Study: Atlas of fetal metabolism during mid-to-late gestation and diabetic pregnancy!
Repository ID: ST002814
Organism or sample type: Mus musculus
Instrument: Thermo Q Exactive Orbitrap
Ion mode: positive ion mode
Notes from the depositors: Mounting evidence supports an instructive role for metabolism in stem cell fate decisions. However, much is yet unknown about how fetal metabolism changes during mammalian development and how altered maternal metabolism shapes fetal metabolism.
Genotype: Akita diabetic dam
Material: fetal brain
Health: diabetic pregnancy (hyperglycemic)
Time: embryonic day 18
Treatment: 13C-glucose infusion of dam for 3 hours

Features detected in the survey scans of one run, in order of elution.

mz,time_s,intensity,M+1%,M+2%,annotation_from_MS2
215.0158,644,3.1e5,-,-,
191.1388,654,4.2e5,9,-,
133.0971,661,6.3e6,0,2,
116.0708,661,1.4e6,6,2,C5H9NO2 [M+H]+
115.0868,661,5.4e5,7,-,
134.1004,661,4.6e5,-,-,
189.1344,675,4.2e5,8,-,C7H17N4O2+
161.1282,686,2.4e6,8,-,N-Methyllysine; C7H16N2O2 [M+H]+
251.1597,717,6.3e5,19,6,C10H23N2O5+
137.0708,717,4.0e5,7,-,
246.1808,724,2.8e6,11,1,C11H24N3O3+
147.1126,727,4.9e7,7,-,
130.0862,727,3.0e6,8,1,C6H12NO2+
358.1998,727,2.4e6,14,4,
293.2176,727,2.3e6,13,1,
169.0945,727,1.8e6,-,-,
315.1995,727,4.0e5,14,-,
191.0764,727,3.1e5,-,-,
147.0645,731,5.5e5,6,-,
147.0930,731,5.4e5,8,-,
104.0710,731,5.0e5,-,-,
148.1097,731,3.7e5,7,-,
147.1186,731,3.2e5,-,-,
191.1023,731,2.6e5,8,-,
147.1330,734,3.8e5,7,-,
322.0760,743,1.5e7,13,3,C11H16NO10+
468.1814,743,4.2e6,19,5,
665.1273,743,1.4e6,23,8,
660.1716,743,5.9e5,25,7,C22H34N3O20+
304.0656,743,5.0e5,13,-,
425.1392,743,4.7e5,20,-,
360.0317,743,4.5e5,12,7,
339.1025,743,3.0e5,14,-,
175.1186,746,1.2e7,-,-,
344.0580,746,2.0e6,12,3,C11H15NNaO10+
555.1457,746,2.9e5,21,-,
175.0583,756,3.7e5,-,-,
175.1451,756,3.3e5,7,-,
175.1808,756,3.2e5,8,-,
175.1186,760,4.0e7,8,1,
176.1162,760,5.7e5,14,-,
386.2058,760,3.5e5,15,4,
197.1006,763,3.6e5,9,-,C6H14N4NaO2+
189.1343,787,3.1e6,7,-,Homoarginine; C7H16N4O2 [M+H]+
234.9174,994,5.1e5,2,1,
234.0767,994,3.9e5,8,5,
274.9097,994,3.1e5,2,-,
296.9175,994,3.0e5,4,-,
318.8994,994,2.7e5,4,-,
168.9458,998,1.2e6,1,1,
128.9535,1001,2.3e6,1,1,
184.9198,1008,5.8e5,-,-,
78.9562,1008,4.7e5,-,-,
144.9273,1012,2.6e6,1,7,
78.9562,1015,7.0e5,-,-,
200.8936,1015,5.5e5,-,-,
160.9011,1018,3.6e6,1,15,
216.8674,1022,4.9e5,-,-,
260.8571,1022,2.8e5,-,-,
298.8128,1022,2.6e5,-,-,
176.8750,1025,4.8e6,1,22,
94.9300,1025,2.5e6,-,-,
250.0505,1025,1.4e6,7,8,C7H17KNO4S+
138.9193,1025,6.5e5,-,-,
96.9280,1025,4.0e5,-,-,
276.8310,1025,4.0e5,-,-,
338.8311,1025,2.4e5,-,-,
276.1952,1374,7.9e5,18,2,C17H26NO2+
228.1954,1378,2.6e5,14,-,C13H26NO2+
171.1489,1385,2.5e5,-,-,
202.1799,1392,5.4e5,12,-,4-Hydroxy-1-(2-hydroxyethyl)-2;2;6;6-tetramethylpiperidine; C11H23NO2 [M+H]+
274.2733,1392,3.1e5,18,-,
246.2423,1392,2.6e5,14,-,C14H32NO2+
